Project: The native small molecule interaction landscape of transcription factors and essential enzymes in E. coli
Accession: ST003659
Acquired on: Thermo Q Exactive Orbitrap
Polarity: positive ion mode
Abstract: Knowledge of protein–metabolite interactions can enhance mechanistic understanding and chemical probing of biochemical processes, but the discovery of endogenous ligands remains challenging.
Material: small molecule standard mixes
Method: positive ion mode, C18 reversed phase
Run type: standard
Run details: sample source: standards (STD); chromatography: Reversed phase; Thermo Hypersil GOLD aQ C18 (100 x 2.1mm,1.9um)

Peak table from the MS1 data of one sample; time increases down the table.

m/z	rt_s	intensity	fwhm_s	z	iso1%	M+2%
741.464	497	1.6e5	5	-	-	-
743.395	497	1.5e5	5	-	-	-
753.419	497	1.4e5	7	1	52	-
251.046	497	1.3e5	6	-	-	-
670.411	497	1.1e5	8	-	-	-
762.559	497	1.1e5	7	-	-	-
804.381	497	9.4e4	4	-	-	-
753.349	497	9.1e4	7	-	-	-
761.383	497	9.0e4	4	-	-	-
745.505	497	7.9e4	5	-	-	-
389.326	497	7.9e4	25	-	-	-
637.589	497	6.7e4	16	-	-	-
918.017	497	5.4e4	6	-	-	-
312.325	497	4.8e4	5	-	-	-
932.033	497	4.7e4	9	-	-	-
677.466	498	1.7e5	7	-	-	-
551.329	498	1.5e5	6	1	44	-
803.446	498	1.3e5	6	-	-	-
767.375	498	1.2e5	6	-	-	-
762.382	498	8.3e4	5	-	-	-
383.370	498	7.8e4	17	-	-	-
655.647	498	6.8e4	19	-	-	-
287.276	498	6.0e4	28	-	-	-
197.117	498	4.9e4	72	-	-	-
221.190	498	4.8e4	110	-	-	-
179.143	498	4.6e4	10	-	-	-
165.127	498	4.2e4	11	-	-	-
444.337	498	4.2e4	10	-	-	-
281.266	498	3.8e4	16	-	-	-
351.305	499	1.4e5	4	-	-	-
583.558	499	5.5e4	10	-	-	-
201.073	499	5.5e4	10	-	-	-
628.497	499	4.8e4	11	-	-	-
253.104	499	4.6e4	13	-	-	-
397.311	500	5.0e4	104	-	-	-
540.544	500	4.2e4	10	-	-	-
545.501	501	2.1e5	7	1	39	-
334.171	501	6.1e4	168	-	-	-
345.318	501	5.8e4	17	-	-	-
270.315	501	5.3e4	42	-	-	-
